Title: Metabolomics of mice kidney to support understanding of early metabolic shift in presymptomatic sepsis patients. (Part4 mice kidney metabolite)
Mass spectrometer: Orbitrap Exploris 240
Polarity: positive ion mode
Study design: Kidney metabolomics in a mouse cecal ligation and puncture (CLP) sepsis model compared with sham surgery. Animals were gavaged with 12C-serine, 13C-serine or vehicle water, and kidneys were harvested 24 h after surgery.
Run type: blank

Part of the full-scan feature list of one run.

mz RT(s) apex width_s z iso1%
159.013 16 7.9e5 31 - -
117.959 18 1.9e6 6 - -
117.959 21 2.5e6 3 1 1
132.958 21 1.6e6 11 1 2
150.969 21 8.8e5 13 1 2
89.964 21 7.8e5 8 - -
117.959 30 1.5e6 5 - -
117.959 37 1.6e6 12 - -
117.959 47 1.5e6 7 - -
117.959 57 1.5e6 5 - -
134.003 60 1.7e6 2 1 2
106.008 60 1.3e6 4 - -
84.960 61 1.4e6 3 - -
120.957 61 7.6e5 3 - -
226.951 65 9.1e5 2 - -
90.977 65 5.2e5 3 - -
117.959 72 1.5e6 12 - -
106.086 73 1.3e6 4 1 3
153.092 73 1.3e6 4 1 5
89.964 76 7.4e5 58 - -
148.097 77 1.1e6 3 1 6
130.086 77 8.1e5 4 1 6
117.959 82 1.7e6 13 - -
171.169 83 5.3e8 3 1 8
103.039 83 3.4e6 3 1 4
341.331 83 1.9e6 2 - -
172.167 83 1.4e6 3 - -
111.148 83 9.0e5 3 - -
170.163 84 6.5e6 3 - -
69.137 84 1.9e6 3 - -
202.078 84 1.5e6 4 1 13
69.045 90 6.1e5 152 - -
164.092 93 1.8e6 3 1 6
117.959 93 1.5e6 13 - -
162.956 93 6.1e5 3 - -
117.959 102 1.4e6 6 - -
80.049 112 1.2e6 15 - -
222.112 113 1.1e6 22 1 14
224.128 115 8.2e6 9 1 13
117.959 115 1.4e6 6 - -
117.959 119 1.3e6 3 - -
117.959 123 1.5e6 13 - -
134.081 131 7.3e5 4 1 6
117.959 136 1.3e6 3 - -
117.959 142 1.5e6 6 - -
117.959 145 1.5e6 6 - -
117.959 151 1.4e6 7 - -
117.959 157 1.5e6 6 - -
117.959 179 1.4e6 5 - -
117.959 184 1.4e6 6 - -
89.964 191 7.7e5 130 - -
117.959 193 1.5e6 5 - -
117.959 198 1.4e6 4 - -
117.959 206 1.4e6 9 - -
117.959 211 1.4e6 7 - -
117.959 217 1.5e6 15 - -
117.959 232 1.5e6 6 - -
117.959 239 1.5e6 8 - -
142.165 242 1.9e7 5 1 7
96.159 242 1.0e7 3 1 5
242.089 242 7.3e5 6 1 9
141.158 242 2.8e6 5 - -
95.153 242 1.5e6 3 1 4
89.964 247 6.7e5 39 - -
80.049 247 5.7e5 9 - -
117.959 247 1.4e6 5 - -
69.045 248 5.6e5 12 - -
118.086 249 1.1e6 43 - -
117.959 253 1.5e6 3 - -
222.112 253 3.2e6 6 1 13
117.959 255 1.4e6 3 - -
224.128 258 2.1e7 6 1 13
80.049 258 2.4e6 9 1 5
167.091 261 6.5e5 14 1 8
189.073 261 5.6e5 13 1 8
117.959 275 1.2e6 8 - -
118.086 278 9.0e5 4 - -
117.959 280 1.1e6 3 - -
117.959 283 1.1e6 4 - -
194.117 285 7.6e6 8 1 12
252.159 292 9.3e5 10 1 16
117.959 294 9.6e5 29 - -
132.958 302 8.5e5 41 - -
150.969 304 5.4e5 53 1 2
223.117 305 9.7e5 24 - -
69.045 305 5.2e5 24 - -
80.049 307 6.2e5 7 - -
151.096 308 1.1e6 3 1 8
132.958 312 9.0e5 10 1 2
208.133 314 1.2e6 5 1 13
245.100 317 5.3e5 21 1 9
192.138 320 9.3e5 4 1 11
132.958 321 1.0e6 13 - -
150.969 322 5.9e5 10 - -
150.969 327 5.6e5 10 - -
252.159 329 7.7e5 6 1 16
132.958 331 1.2e6 10 - -
612.264 331 8.4e5 3 2 52
80.049 331 7.0e5 4 - -
174.136 331 1.6e8 3 1 10
